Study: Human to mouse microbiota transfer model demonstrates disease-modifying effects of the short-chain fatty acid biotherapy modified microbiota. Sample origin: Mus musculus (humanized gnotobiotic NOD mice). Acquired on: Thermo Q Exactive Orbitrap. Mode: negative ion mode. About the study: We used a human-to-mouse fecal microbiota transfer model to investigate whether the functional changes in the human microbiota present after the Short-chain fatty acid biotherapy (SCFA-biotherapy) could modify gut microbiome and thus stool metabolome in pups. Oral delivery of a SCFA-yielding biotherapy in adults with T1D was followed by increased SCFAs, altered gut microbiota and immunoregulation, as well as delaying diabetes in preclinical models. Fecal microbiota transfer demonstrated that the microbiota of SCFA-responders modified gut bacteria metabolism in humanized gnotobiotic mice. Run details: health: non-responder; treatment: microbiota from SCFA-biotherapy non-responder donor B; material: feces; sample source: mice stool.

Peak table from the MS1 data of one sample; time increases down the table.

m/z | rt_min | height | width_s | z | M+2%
285.0620 | 5.40 | 7.6e5 | 41 | - | -
311.0770 | 5.40 | 6.1e5 | 43 | - | -
220.0622 | 5.40 | 4.0e5 | 46 | - | -
201.0768 | 5.40 | 3.8e5 | 46 | - | -
188.0926 | 5.40 | 3.7e5 | 16 | - | -
153.0556 | 5.40 | 3.3e5 | 45 | - | -
209.0819 | 5.41 | 1.1e6 | 23 | - | -
378.1186 | 5.41 | 6.1e5 | 46 | - | -
213.0875 | 5.41 | 3.7e5 | 26 | - | -
181.0689 | 5.41 | 3.3e5 | 23 | - | -
240.0598 | 5.41 | 3.2e5 | 8 | - | -
169.0981 | 5.41 | 3.1e5 | 44 | - | -
303.0723 | 5.41 | 2.8e5 | 29 | - | -
163.0398 | 5.43 | 1.1e6 | 20 | - | -
495.1431 | 5.43 | 4.9e5 | 38 | - | -
455.2025 | 5.43 | 4.2e5 | 11 | - | -
270.0977 | 5.43 | 4.0e5 | 43 | - | -
282.0978 | 5.43 | 3.9e5 | 39 | - | -
262.0726 | 5.43 | 3.6e5 | 43 | - | -
247.1548 | 5.43 | 3.5e5 | 22 | - | -
130.0872 | 5.43 | 3.5e5 | 56 | - | -
193.0506 | 5.43 | 3.1e5 | 22 | - | -
242.0667 | 5.43 | 3.0e5 | 5 | - | -
279.2169 | 5.43 | 2.5e5 | 6 | - | -
293.1507 | 5.45 | 2.6e6 | 32 | - | -
295.0820 | 5.45 | 7.4e5 | 62 | - | -
243.0512 | 5.45 | 7.1e5 | 61 | - | -
208.0615 | 5.45 | 5.1e5 | 50 | - | -
465.2348 | 5.45 | 4.1e5 | 17 | - | -
256.0823 | 5.45 | 4.0e5 | 46 | - | -
96.9696 | 5.45 | 3.8e5 | 74 | - | -
271.1307 | 5.45 | 2.6e5 | 10 | - | -
288.1896 | 5.46 | 2.2e6 | 36 | - | -
131.0712 | 5.46 | 1.5e6 | 30 | - | -
301.0565 | 5.46 | 6.7e5 | 56 | - | -
270.1439 | 5.46 | 6.1e5 | 36 | - | -
164.0352 | 5.46 | 5.4e5 | 19 | - | -
476.2240 | 5.46 | 4.7e5 | 30 | - | -
327.1349 | 5.46 | 4.2e5 | 7 | - | -
283.1302 | 5.46 | 3.9e5 | 27 | - | -
183.1024 | 5.46 | 3.4e5 | 18 | - | -
425.2853 | 5.46 | 3.2e5 | 8 | - | -
349.0921 | 5.46 | 3.2e5 | 9 | - | -
338.1238 | 5.46 | 3.0e5 | 16 | - | -
292.0828 | 5.46 | 2.9e5 | 38 | - | -
445.2300 | 5.46 | 2.8e5 | 10 | - | -
364.1627 | 5.46 | 2.6e5 | 22 | - | -
236.0562 | 5.48 | 1.4e6 | 42 | - | -
609.1455 | 5.48 | 1.1e6 | 40 | - | -
186.0770 | 5.48 | 9.3e5 | 44 | - | -
238.0718 | 5.48 | 8.1e5 | 48 | - | -
315.1446 | 5.48 | 7.1e5 | 37 | - | -
367.1622 | 5.48 | 6.6e5 | 5 | - | -
260.1136 | 5.48 | 6.2e5 | 20 | - | -
304.5709 | 5.48 | 5.7e5 | 5 | 2 | -
231.0509 | 5.48 | 5.4e5 | 56 | - | -
405.1572 | 5.48 | 3.5e5 | 12 | - | -
197.1182 | 5.48 | 3.3e5 | 12 | - | -
197.0818 | 5.48 | 2.9e5 | 36 | - | -
248.0585 | 5.48 | 2.8e5 | 34 | - | -
263.0707 | 5.49 | 5.2e5 | 16 | - | -
183.0662 | 5.49 | 3.3e5 | 39 | - | -
312.1079 | 5.49 | 3.0e5 | 36 | - | -
352.1039 | 5.49 | 2.7e5 | 39 | - | -
228.1323 | 5.51 | 1.1e6 | 49 | - | -
331.1513 | 5.51 | 3.7e5 | 23 | - | -
195.0664 | 5.51 | 3.3e5 | 46 | - | -
180.0665 | 5.51 | 2.9e5 | 41 | - | -
359.1241 | 5.51 | 2.8e5 | 9 | - | -
311.1247 | 5.51 | 2.8e5 | 12 | - | -
225.0876 | 5.52 | 3.5e5 | 32 | - | -
289.1914 | 5.52 | 3.0e5 | 29 | - | -
270.1100 | 5.52 | 2.7e5 | 18 | - | -
244.0826 | 5.54 | 7.3e5 | 45 | - | -
237.0405 | 5.54 | 6.7e5 | 54 | - | -
279.1352 | 5.54 | 3.1e5 | 38 | - | -
89.0243 | 5.54 | 2.8e5 | 35 | - | -
268.1280 | 5.54 | 2.7e5 | 10 | - | -
266.0669 | 5.54 | 2.7e5 | 36 | - | -
165.0555 | 5.55 | 1.7e6 | 44 | - | -
256.1183 | 5.55 | 1.0e6 | 47 | - | -
363.1786 | 5.55 | 8.9e5 | 61 | - | -
298.0693 | 5.55 | 8.9e5 | 51 | - | -
134.0660 | 5.55 | 7.3e5 | 22 | - | -
217.1079 | 5.55 | 5.9e5 | 59 | - | -
380.1820 | 5.55 | 5.0e5 | 45 | - | -
598.1482 | 5.55 | 4.0e5 | 36 | - | -
223.1085 | 5.55 | 3.3e5 | 40 | - | -
279.0992 | 5.55 | 3.0e5 | 6 | - | -
300.1554 | 5.55 | 3.0e5 | 10 | - | -
315.0717 | 5.55 | 2.6e5 | 42 | - | -
620.4248 | 5.55 | 2.6e5 | 15 | - | -
231.1238 | 5.55 | 2.5e5 | 7 | - | -
247.1194 | 5.57 | 7.1e5 | 46 | - | -
192.0665 | 5.57 | 4.2e5 | 27 | - | -
259.1183 | 5.57 | 4.0e5 | 36 | - | -
118.9040 | 5.57 | 3.8e5 | 23 | - | -
333.1911 | 5.57 | 3.3e5 | 32 | - | -
357.1666 | 5.57 | 3.2e5 | 19 | - | -
116.9070 | 5.57 | 3.1e5 | 42 | - | -
